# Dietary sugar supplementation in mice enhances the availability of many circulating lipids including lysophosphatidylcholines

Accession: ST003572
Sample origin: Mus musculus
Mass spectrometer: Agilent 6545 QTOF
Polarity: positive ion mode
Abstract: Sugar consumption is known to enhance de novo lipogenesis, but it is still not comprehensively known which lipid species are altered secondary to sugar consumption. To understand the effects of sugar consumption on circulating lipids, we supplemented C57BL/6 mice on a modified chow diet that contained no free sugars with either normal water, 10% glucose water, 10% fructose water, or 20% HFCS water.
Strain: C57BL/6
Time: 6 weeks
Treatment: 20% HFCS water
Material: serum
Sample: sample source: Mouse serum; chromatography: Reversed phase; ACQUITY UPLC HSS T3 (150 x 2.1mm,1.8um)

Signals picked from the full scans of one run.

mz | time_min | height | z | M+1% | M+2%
722.5 | 16.57 | 4.5e2 | - | - | -
700.6 | 16.57 | 4.0e2 | - | - | -
502.4 | 16.58 | 1.1e3 | - | - | -
733.6 | 16.58 | 4.1e2 | - | - | -
825.6 | 16.58 | 3.2e2 | - | - | -
641.5 | 16.59 | 7.7e2 | 1 | 52 | -
762.6 | 16.59 | 6.1e2 | 1 | 67 | -
394.4 | 16.59 | 5.6e2 | - | - | -
731.6 | 16.59 | 5.3e2 | 1 | 49 | -
868.6 | 16.59 | 3.4e2 | - | - | -
626.5 | 16.59 | 3.3e2 | - | - | -
411.8 | 16.59 | 3.3e2 | - | - | -
726.6 | 16.60 | 1.6e3 | 1 | 53 | 21
284.3 | 16.60 | 7.1e2 | - | - | -
679.6 | 16.60 | 7.0e2 | - | - | -
708.6 | 16.60 | 3.5e2 | - | - | -
184.1 | 16.60 | 1.3e3 | - | - | -
199.0 | 16.60 | 1.0e3 | - | - | -
159.0 | 16.60 | 9.0e2 | - | - | -
914.6 | 16.60 | 5.3e2 | - | - | -
927.5 | 16.60 | 4.8e2 | 1 | 54 | -
583.5 | 16.60 | 3.9e2 | - | - | -
1087.5 | 16.60 | 3.8e2 | - | - | -
846.6 | 16.61 | 1.5e3 | 1 | 58 | -
283.3 | 16.61 | 1.5e3 | - | - | -
619.4 | 16.61 | 1.2e3 | 1 | 37 | -
936.6 | 16.61 | 5.3e2 | - | - | -
161.1 | 16.61 | 5.3e2 | - | - | -
935.6 | 16.61 | 5.1e2 | - | - | -
175.1 | 16.61 | 4.8e2 | - | - | -
674.6 | 16.61 | 3.8e2 | - | - | -
390.4 | 16.62 | 1.6e3 | 1 | 29 | -
409.3 | 16.62 | 1.2e3 | 1 | 35 | -
699.6 | 16.62 | 7.7e2 | - | - | -
220.9 | 16.62 | 6.3e2 | - | - | -
479.4 | 16.62 | 6.2e2 | - | - | -
812.6 | 16.62 | 5.1e2 | - | - | -
909.6 | 16.62 | 3.5e2 | - | - | -
913.6 | 16.63 | 1.9e3 | - | - | -
817.6 | 16.63 | 1.6e3 | - | - | -
716.5 | 16.63 | 1.2e3 | - | - | -
1502.9 | 16.63 | 1.1e3 | 1 | 104 | -
933.5 | 16.63 | 7.1e2 | 1 | 68 | -
558.5 | 16.63 | 5.8e2 | - | - | -
930.6 | 16.63 | 4.8e2 | 1 | 52 | -
177.0 | 16.64 | 1.7e3 | - | - | -
828.6 | 16.64 | 1.6e3 | 1 | 57 | -
1480.9 | 16.64 | 1.5e3 | 1 | 73 | -
338.3 | 16.64 | 1.3e3 | - | - | -
856.6 | 16.64 | 1.3e3 | 1 | 58 | -
280.3 | 16.64 | 9.7e2 | - | - | -
854.6 | 16.64 | 8.3e2 | 1 | 44 | -
582.5 | 16.64 | 7.6e2 | - | - | -
383.3 | 16.64 | 6.7e2 | - | - | -
730.6 | 16.64 | 3.7e2 | - | - | -
788.5 | 16.65 | 1.7e3 | 1 | 63 | -
838.6 | 16.65 | 7.6e2 | 1 | 59 | -
596.5 | 16.65 | 7.6e2 | - | - | -
673.6 | 16.65 | 7.4e2 | - | - | -
385.3 | 16.65 | 7.1e2 | - | - | -
625.5 | 16.65 | 7.0e2 | - | - | -
257.1 | 16.65 | 3.8e2 | - | - | -
909.6 | 16.65 | 3.2e2 | - | - | -
818.6 | 16.65 | 1.6e3 | 1 | 57 | -
625.5 | 16.65 | 6.4e2 | - | - | -
915.5 | 16.65 | 4.0e2 | 1 | 88 | -
846.5 | 16.66 | 1.1e3 | 1 | 48 | -
1454.9 | 16.66 | 7.6e2 | 1 | 84 | -
666.6 | 16.66 | 5.1e2 | 1 | 67 | -
339.3 | 16.66 | 4.3e2 | - | - | -
469.4 | 16.66 | 4.0e2 | - | - | -
165.1 | 16.66 | 3.3e2 | - | - | -
956.5 | 16.66 | 3.3e2 | - | - | -
795.6 | 16.67 | 6.4e2 | - | - | -
1476.9 | 16.67 | 5.0e2 | 1 | 104 | -
704.5 | 16.67 | 4.3e2 | - | - | -
819.1 | 16.68 | 5.6e2 | - | - | -
898.6 | 16.68 | 5.4e2 | 1 | 58 | -
569.5 | 16.68 | 4.1e2 | - | - | -
440.4 | 16.68 | 4.0e2 | - | - | -
717.5 | 16.69 | 1.3e3 | 1 | 34 | -
1198.4 | 16.69 | 4.0e2 | 1 | 102 | -
535.4 | 16.69 | 3.9e2 | - | - | -
1210.4 | 16.69 | 3.7e2 | - | - | -
660.5 | 16.69 | 3.5e2 | - | - | -
1006.5 | 16.70 | 3.4e2 | - | - | -
1568.2 | 16.70 | 5.6e2 | - | - | -
1590.1 | 16.71 | 3.5e2 | 1 | 116 | -
842.6 | 16.72 | 9.2e2 | - | - | -
983.5 | 16.72 | 5.7e2 | - | - | -
893.5 | 16.72 | 4.6e2 | - | - | -
942.5 | 16.73 | 5.4e2 | - | - | -
1026.5 | 16.73 | 4.4e2 | - | - | -
796.1 | 16.73 | 3.3e2 | - | - | -
358.3 | 16.74 | 8.4e2 | - | - | -
1004.5 | 16.74 | 7.1e2 | 1 | 54 | -
1569.2 | 16.74 | 5.2e2 | - | - | -
807.1 | 16.75 | 9.5e2 | 1 | 32 | -
346.3 | 16.75 | 5.1e2 | - | - | -
864.5 | 16.75 | 1.1e3 | - | - | -
